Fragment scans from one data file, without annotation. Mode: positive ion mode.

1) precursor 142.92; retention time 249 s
59.94 227; 82.95 59; 96.96 205; 110.90 856; 122.42 226; 123.97 187
124.98 867; 130.30 999; 131.18 658

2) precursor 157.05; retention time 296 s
109.87 999; 110.95 82; 111.94 310; 124.85 571; 138.97 67

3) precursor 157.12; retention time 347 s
73.91 51; 102.00 46; 110.00 999; 111.00 52; 111.99 357; 124.88 637
138.98 135

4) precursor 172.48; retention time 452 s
104.92 111; 137.04 48; 151.94 114; 154.99 69; 160.58 999

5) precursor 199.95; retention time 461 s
111.00 112; 130.82 126; 139.00 133; 167.00 999; 180.99 241; 187.68 145

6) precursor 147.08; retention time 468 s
86.05 46; 118.96 105; 129.04 154; 129.99 999

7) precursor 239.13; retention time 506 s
110.92 435; 122.99 441; 138.96 81; 151.05 78; 153.00 40; 179.01 335
181.00 363; 193.03 474; 194.09 134; 202.81 301; 207.08 307; 221.05 999

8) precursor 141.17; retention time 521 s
74.00 201; 94.96 94; 95.87 294; 120.49 41; 122.88 232; 129.30 999
129.97 110

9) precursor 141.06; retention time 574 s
73.99 278; 94.99 105; 95.89 340; 122.98 266; 129.32 999; 129.97 77

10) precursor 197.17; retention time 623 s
122.98 42; 152.02 137; 160.61 999; 161.25 125; 165.01 55

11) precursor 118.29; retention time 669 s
71.95 87; 96.96 49; 99.93 756; 101.04 51; 105.79 999; 106.45 252
106.97 74

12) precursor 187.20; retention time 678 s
98.88 343; 104.90 999; 142.91 647; 151.87 40; 154.99 183; 169.04 274
170.02 526; 174.71 242; 175.87 114

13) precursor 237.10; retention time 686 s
122.96 286; 177.02 999; 179.05 795; 193.09 53; 219.07 784

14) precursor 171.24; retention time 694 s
110.97 265; 124.95 291; 138.98 999; 153.03 672; 159.27 45

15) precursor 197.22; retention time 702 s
122.97 48; 151.92 134; 160.67 999; 161.30 107; 165.04 68

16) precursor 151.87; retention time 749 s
63.91 231; 88.93 992; 110.88 999; 125.88 139; 134.94 728; 137.97 733
146.70 920

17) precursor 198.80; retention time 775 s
110.93 399; 130.91 151; 138.95 94; 154.01 179; 162.82 793; 166.04 78
166.99 999; 181.04 417

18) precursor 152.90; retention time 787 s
88.95 906; 110.97 150; 116.87 43; 125.81 93; 134.97 530; 137.86 467
138.50 57; 146.66 999

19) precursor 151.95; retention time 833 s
60.92 54; 63.90 254; 88.86 910; 110.88 999; 116.91 51; 125.82 121
133.03 72; 134.04 63; 134.99 705; 137.99 669; 146.75 821

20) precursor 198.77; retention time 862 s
110.97 549; 130.86 85; 139.04 80; 154.00 141; 162.75 815; 165.96 69
167.00 999; 179.96 77; 181.03 395

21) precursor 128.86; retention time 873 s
88.97 105; 107.96 44; 111.00 111; 114.43 519; 116.82 859; 123.17 999
125.78 673

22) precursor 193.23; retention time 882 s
134.92 198; 147.98 227; 156.77 999; 157.74 96; 175.01 142

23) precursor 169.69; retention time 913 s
68.91 42; 94.96 99; 99.00 41; 108.96 164; 123.04 557; 136.97 96
150.93 999; 152.01 104

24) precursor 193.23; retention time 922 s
119.00 52; 133.00 61; 134.96 195; 147.98 209; 148.78 112; 156.78 999
157.86 81; 175.06 101

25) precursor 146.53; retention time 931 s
85.91 43; 111.00 43; 118.94 300; 119.77 140; 129.02 392; 130.00 999

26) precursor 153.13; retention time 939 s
68.92 110; 88.92 999; 120.94 226; 125.83 100; 134.96 152; 138.08 481
146.68 983; 147.40 70

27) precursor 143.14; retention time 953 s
59.91 133; 97.01 268; 97.87 53; 110.98 993; 122.46 342; 124.00 100
125.00 889; 130.39 621; 131.35 999

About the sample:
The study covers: Dunaliella tertiolecta, Alteromonas spp. TW2, Alteromonas spp. TW7, Alteromonas spp. ALT199
Instrument: LTQ FT
Preparation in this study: Samples collected on wafers and analysed by nanoDESI-MS on an LTQ FT, in two m/z ranges (100-500 and 500-2000).
Material: whole seawater
Method: nanoDESI, m/z 100-500
Project: Microbial Sea Water Aerosol Wafer Collection NanoDESI-MS (CAICE)
